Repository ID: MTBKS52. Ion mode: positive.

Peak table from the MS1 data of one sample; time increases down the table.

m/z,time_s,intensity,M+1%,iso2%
578.569,948,4.6e1,-,-
608.609,948,3.3e1,55,-
138.978,948,1.4e1,-,-
136.020,948,9.5e0,-,-
566.565,949,4.3e1,-,-
552.549,949,4.3e1,-,-
604.588,949,3.3e1,-,-
565.543,949,2.1e1,-,-
927.244,949,1.9e1,-,-
188.979,949,1.0e1,-,-
689.713,949,8.1e0,-,-
660.643,949,2.5e1,-,-
510.504,949,2.2e1,-,-
523.514,949,1.4e1,-,-
229.146,949,1.0e1,-,-
113.960,949,8.5e0,-,-
472.480,949,7.1e0,-,-
524.524,950,3.4e1,-,-
540.543,950,3.4e1,-,-
648.643,950,2.9e1,-,-
607.616,950,2.4e1,-,-
575.539,950,1.9e1,-,-
480.462,950,1.4e1,-,-
113.017,950,4.6e1,-,-
568.578,950,3.8e1,-,-
644.622,950,2.1e1,-,-
674.660,950,1.9e1,-,-
531.401,950,1.4e1,-,-
140.957,950,1.4e1,-,-
639.184,950,1.1e1,-,-
427.359,950,1.0e1,-,-
526.533,951,2.3e1,-,-
114.015,951,1.5e1,-,-
301.141,951,1.3e1,-,-
186.984,951,3.5e1,-,-
602.561,951,3.3e1,-,-
101.011,951,2.2e1,-,-
494.459,952,2.0e1,-,-
302.897,952,1.5e1,-,-
928.242,952,1.3e1,-,-
240.883,952,7.1e0,-,-
553.547,952,2.7e1,-,-
574.535,952,2.6e1,-,-
563.538,952,1.7e1,-,-
378.210,952,1.3e1,-,-
663.474,952,1.0e1,-,-
380.213,953,4.4e1,-,-
406.340,953,3.5e1,-,-
582.587,953,3.2e1,-,-
624.641,953,2.4e1,-,-
525.516,953,1.6e1,-,-
101.506,953,1.6e1,-,-
513.539,953,1.2e1,-,-
562.544,953,3.5e1,-,-
614.558,953,2.1e1,-,-
512.502,953,1.7e1,-,-
659.638,953,1.0e1,-,-
498.499,954,1.5e1,-,-
538.530,954,4.6e1,-,-
284.913,954,4.0e1,-,-
508.488,954,2.6e1,-,-
572.509,954,1.9e1,-,-
547.495,954,1.8e1,-,-
580.581,955,5.2e1,-,-
620.623,955,2.8e1,-,-
609.623,955,2.1e1,-,-
240.896,955,8.1e0,-,-
145.961,955,3.0e1,-,-
567.575,955,2.3e1,-,-
546.504,955,1.9e1,-,-
241.886,955,1.3e1,-,-
570.477,955,9.1e0,-,-
632.617,956,3.2e1,-,-
365.116,956,1.5e1,-,-
336.332,956,9.1e0,-,-
578.575,956,4.4e1,-,-
534.492,956,1.9e1,-,-
549.525,956,1.8e1,-,-
163.994,956,9.1e0,-,-
167.991,956,8.1e0,-,-
518.470,956,8.1e0,-,-
550.541,957,3.7e1,50,-
564.543,957,3.5e1,-,-
590.572,957,4.5e1,-,-
618.598,957,3.6e1,-,-
602.562,957,2.6e1,-,-
577.555,957,1.7e1,-,-
633.604,957,1.4e1,-,-
927.244,957,1.4e1,-,-
702.685,957,1.3e1,-,-
223.988,958,4.8e1,-,-
686.671,958,1.7e1,-,-
494.825,958,1.1e1,-,-
517.445,958,6.1e0,-,-
286.911,958,2.3e1,-,-
523.508,958,1.8e1,-,-
622.625,959,3.6e1,-,-
193.158,959,1.4e1,-,-
594.604,960,3.7e1,-,-
588.552,960,2.5e1,-,-
609.610,960,1.8e1,-,-
698.661,960,8.3e0,-,-
576.552,960,3.9e1,-,-
641.590,960,1.9e1,-,-
470.479,960,9.3e0,-,-
407.339,960,7.1e0,-,-
580.586,961,4.3e1,-,-
602.572,961,2.9e1,-,-
646.626,961,2.6e1,-,-
607.603,961,2.1e1,-,-
542.576,961,1.7e1,-,-
136.024,961,1.4e1,-,-
564.552,961,3.8e1,-,-
410.241,961,2.5e1,-,-
142.994,961,2.1e1,-,-
535.491,961,1.9e1,-,-
182.192,961,1.8e1,-,-
101.510,961,1.8e1,-,-
115.965,961,1.6e1,-,-
569.588,961,1.5e1,-,-
482.466,961,1.4e1,-,-
603.557,961,1.4e1,-,-
716.204,961,1.1e1,-,-
275.275,962,4.5e1,-,-
632.610,962,2.7e1,-,-
561.505,962,9.1e0,-,-
149.022,962,8.4e0,-,-
185.993,962,8.0e0,-,-
592.576,962,4.7e1,-,-
578.566,962,4.6e1,-,-
406.336,962,3.6e1,-,-
536.517,962,2.9e1,-,-
567.578,962,1.8e1,-,-
647.621,962,1.5e1,-,-
186.982,963,2.9e1,-,-
492.464,963,1.2e1,-,-
509.496,963,1.1e1,-,-
566.567,963,4.2e1,-,-
637.641,963,1.6e1,-,-
383.316,964,4.1e1,-,-
548.518,964,2.3e1,57,-
555.578,964,1.5e1,-,-
690.679,964,1.5e1,-,-
102.086,964,1.3e1,-,-
395.241,964,8.2e0,-,-
594.597,964,4.4e1,-,-
608.615,964,4.4e1,-,-
582.597,964,3.8e1,-,-
611.624,964,1.6e1,-,-
928.237,964,1.2e1,-,-
592.584,965,4.4e1,-,-
579.569,965,2.7e1,-,-
110.019,965,1.9e1,-,-
241.885,965,1.8e1,-,-
560.527,965,1.8e1,-,-
591.574,965,1.7e1,-,-
511.507,965,1.6e1,-,-
700.680,965,1.3e1,-,-
570.482,965,1.3e1,-,-
422.369,965,1.0e1,-,-
632.599,965,3.2e1,-,-
536.522,965,2.6e1,-,-
586.546,965,1.9e1,-,-
528.551,965,1.0e1,-,-
109.522,965,6.3e0,-,-
113.016,966,3.6e1,-,-
650.662,966,2.7e1,-,-
588.558,966,2.5e1,-,-
453.783,966,1.9e1,-,-
365.103,966,1.3e1,-,-
583.608,966,1.3e1,-,-
229.145,966,9.9e0,-,-
648.632,966,2.7e1,-,-
115.966,966,1.4e1,-,-
105.954,966,1.2e1,-,-
732.737,966,6.1e0,-,-
672.644,967,2.4e1,-,-
508.492,967,1.9e1,-,-
149.027,967,1.5e1,-,-
604.580,967,3.4e1,-,-
145.953,967,2.8e1,-,-
637.635,967,2.0e1,-,-
549.504,967,1.6e1,-,-
535.505,967,1.5e1,-,-
688.678,967,1.5e1,-,-
661.642,967,1.4e1,-,-
716.719,967,1.3e1,-,-
182.970,968,4.8e1,-,-
146.984,968,4.0e1,-,-
618.589,968,3.0e1,-,-
110.017,968,2.1e1,-,-
678.692,968,1.5e1,-,-
217.112,968,1.5e1,-,-
663.467,968,8.1e0,-,-
580.582,968,5.1e1,-,-
538.534,968,3.6e1,-,-
552.543,968,3.4e1,-,-
547.513,968,1.1e1,-,-
171.145,968,9.1e0,-,-
137.956,968,8.1e0,-,-
